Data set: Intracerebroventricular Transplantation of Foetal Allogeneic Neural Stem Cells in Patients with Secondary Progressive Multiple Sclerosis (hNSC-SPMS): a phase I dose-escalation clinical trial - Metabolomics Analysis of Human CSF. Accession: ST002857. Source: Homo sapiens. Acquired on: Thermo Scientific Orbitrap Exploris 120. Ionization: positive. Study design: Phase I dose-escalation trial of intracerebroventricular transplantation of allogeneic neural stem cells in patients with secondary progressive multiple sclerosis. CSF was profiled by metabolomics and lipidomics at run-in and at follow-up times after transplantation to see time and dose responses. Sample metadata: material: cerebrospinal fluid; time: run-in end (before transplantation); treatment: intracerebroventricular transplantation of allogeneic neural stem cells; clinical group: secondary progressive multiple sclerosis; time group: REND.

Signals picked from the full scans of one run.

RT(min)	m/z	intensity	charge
2.86	308.0258	4.6e5	-
2.86	73.0465	4.3e5	-
2.86	168.0549	4.2e5	-
2.86	299.0794	3.5e5	-
2.86	102.1279	3.2e5	-
2.86	341.0542	3.1e5	-
2.86	568.1917	3.0e5	-
2.86	784.5743	2.7e5	-
2.86	139.9077	2.6e5	-
2.86	300.0611	2.5e5	-
2.86	207.0325	1.5e5	-
2.86	832.5834	7.3e5	-
2.86	617.0910	4.2e5	-
2.86	147.0643	2.7e5	-
2.86	851.5580	2.6e5	-
2.86	80.0370	2.6e5	-
2.86	281.0460	2.5e5	-
2.86	147.0661	2.2e5	-
2.87	315.0930	4.1e5	-
2.87	150.0444	2.1e5	-
2.87	429.0885	2.1e5	-
2.87	695.1063	1.6e5	-
2.87	543.1030	5.5e5	-
2.87	541.1439	5.4e5	-
2.87	447.1173	5.1e5	1
2.87	702.8642	2.0e5	-
2.88	585.2048	3.4e5	-
2.88	578.1051	2.7e5	-
2.88	709.1485	5.7e5	1
2.88	80.0495	5.0e5	-
2.88	523.0971	3.4e5	-
2.88	762.5916	2.7e5	-
2.88	465.1275	2.4e5	-
2.88	541.1233	2.4e5	-
2.88	795.5757	1.7e5	-
2.88	404.2361	1.1e5	-
2.88	845.1136	7.8e5	1
2.88	451.3397	4.4e5	-
2.88	711.1279	2.9e5	-
2.88	118.0864	2.3e5	-
2.88	702.2143	2.1e5	-
2.88	709.1678	2.0e5	-
2.88	782.1893	1.4e5	-
2.88	729.1216	1.3e5	-
2.89	124.0870	7.7e5	-
2.89	140.0683	3.7e5	-
2.89	917.1522	2.8e5	-
2.89	634.8764	1.9e5	-
2.89	114.0734	1.2e5	-
2.89	82.0482	6.5e4	-
2.90	683.5437	2.9e5	1
2.90	171.9430	4.6e4	-
2.91	421.2539	3.0e5	1
2.91	770.4376	4.5e4	1
2.91	358.2438	1.6e5	2
2.91	239.2369	1.6e5	1
2.92	254.6452	5.6e4	-
2.92	378.7570	4.6e4	-
2.92	785.1468	4.4e5	1
2.92	727.1227	2.9e5	1
2.92	103.9554	2.2e5	-
2.92	447.0996	1.2e5	1
2.92	920.1521	7.7e4	-
2.92	651.1249	7.4e4	1
2.93	355.0699	3.8e5	1
2.93	669.1563	3.0e5	1
2.93	635.1300	2.5e5	1
2.93	781.1888	1.4e5	1
2.93	248.0590	1.1e5	-
2.93	857.1851	6.8e4	-
2.93	373.0810	5.0e4	-
2.93	308.0256	4.7e4	-
2.93	355.2820	2.2e5	1
2.93	913.1983	1.3e5	1
2.93	731.1315	1.2e5	1
2.93	732.2250	1.2e5	1
2.93	858.1861	7.0e4	-
2.93	859.1836	6.6e4	1
2.93	581.1141	5.1e4	-
2.93	582.2077	2.2e5	1
2.93	912.1974	1.4e5	-
2.93	803.1593	6.6e4	-
2.94	481.1569	9.0e4	-
2.94	627.1195	7.4e4	-
2.94	213.1418	7.3e4	-
2.94	88.0758	7.2e4	-
2.94	83.0605	5.4e4	-
2.94	103.9555	5.0e5	-
2.94	105.9537	2.4e5	-
2.94	383.2041	7.0e4	-
2.94	378.3344	5.6e4	-
2.95	123.9645	5.5e5	-
2.95	799.1624	4.8e5	1
2.95	795.2068	1.9e5	1
2.95	376.3187	1.9e5	1
2.95	840.1579	1.7e5	1
2.95	145.9792	1.6e5	-
2.95	575.1058	1.4e5	1
2.95	635.1486	9.9e4	-
2.95	354.3367	7.6e4	-
2.95	745.1544	6.1e4	-
2.95	633.4557	4.5e4	-
2.95	794.2068	2.3e5	-
2.95	845.1134	1.6e5	1
2.95	130.1591	1.5e5	-
2.95	352.8976	9.4e4	-
2.95	329.1596	7.4e4	-
2.95	412.0933	5.8e4	-
2.96	540.8897	1.7e5	-
2.96	88.1122	6.3e4	-
2.96	619.0985	5.3e5	1
2.96	147.9836	4.8e5	-
2.96	614.1431	3.2e5	1
2.96	687.1666	1.9e5	1
2.96	597.1166	9.1e4	1
2.96	217.1047	7.9e4	-
2.96	667.1769	6.1e4	1
2.96	291.1931	4.5e4	-
2.97	338.3418	1.6e5	1
2.97	589.4291	1.2e5	1
2.97	584.4739	8.5e4	1
2.97	110.5219	6.1e4	-
2.97	705.2128	5.6e4	-
2.97	81.0529	4.7e4	-
2.97	797.0838	7.3e4	-
2.97	105.0425	5.2e4	-
2.97	75.0998	4.7e4	-
2.97	357.0493	5.8e4	-
2.98	702.2142	4.0e5	-
2.98	429.0888	3.4e5	1
2.98	447.0995	2.5e5	1
2.98	545.4028	1.8e5	1
2.98	540.4475	1.6e5	1
2.98	69.0447	1.4e5	-
2.98	147.9774	8.2e4	-
2.98	482.1537	6.0e4	-
2.98	775.1568	1.9e5	1
2.98	725.1230	1.7e5	1
2.98	685.1875	1.6e5	1
2.98	731.1310	1.2e5	1
2.99	729.1508	5.0e4	1
2.99	797.1831	1.9e5	1
2.99	703.2144	1.9e5	-
2.99	256.2635	1.4e5	-
2.99	789.6208	6.8e4	-
2.99	100.1123	6.8e4	-
2.99	556.8604	4.9e4	-
3.00	294.9390	4.8e5	-
3.00	501.3766	4.1e5	1
3.00	247.1666	3.1e5	-
3.00	480.1573	2.7e5	-
3.00	496.4211	2.1e5	1
3.00	174.1277	1.7e5	1
3.00	579.1061	1.3e5	-
3.00	158.0964	1.0e5	-
3.00	420.8851	1.0e5	-
3.00	792.2278	9.4e4	1
3.00	838.8388	8.4e4	-
3.00	723.3604	7.5e4	-
3.00	228.9557	7.2e4	-
3.00	153.1386	5.6e4	-
3.00	794.6060	5.3e4	1
3.00	472.9021	1.4e5	-
3.00	404.2361	1.3e5	-
3.00	112.0181	5.3e4	-
3.01	457.3502	7.5e5	1
3.01	619.0986	3.1e5	1
3.01	452.3948	1.6e5	1
3.01	608.8772	1.5e5	-
3.01	499.9049	4.8e4	-
3.01	744.8525	4.7e4	-
3.01	408.3685	2.5e5	1
3.01	245.2264	5.4e4	-
3.01	391.3420	5.4e4	-
3.02	455.3346	1.8e5	1
3.02	170.0964	1.1e5	-
3.02	695.0967	9.9e4	-
3.02	282.2792	4.6e4	-
3.02	369.2976	5.6e5	-
3.03	633.4553	5.9e4	-
3.03	744.5909	4.5e4	1
3.03	657.1120	5.7e5	1
3.03	114.0735	5.7e5	-
3.03	475.0036	7.7e4	-
3.03	580.1060	7.3e4	1
3.03	546.1138	7.1e4	-
3.04	523.0977	4.5e5	1
3.04	725.0994	3.3e5	1
3.04	613.1480	1.2e5	-
3.04	639.1015	1.1e5	-
3.04	618.1535	1.0e5	1
3.04	563.0744	1.0e5	1
3.04	640.1036	7.5e4	1
3.04	861.0737	6.6e4	1
3.04	507.0662	6.3e4	1
3.04	567.0613	5.8e4	-
3.04	711.1284	3.4e5	1
3.04	764.1598	2.1e5	1
3.04	706.1727	2.0e5	-
3.04	840.1580	1.9e5	1
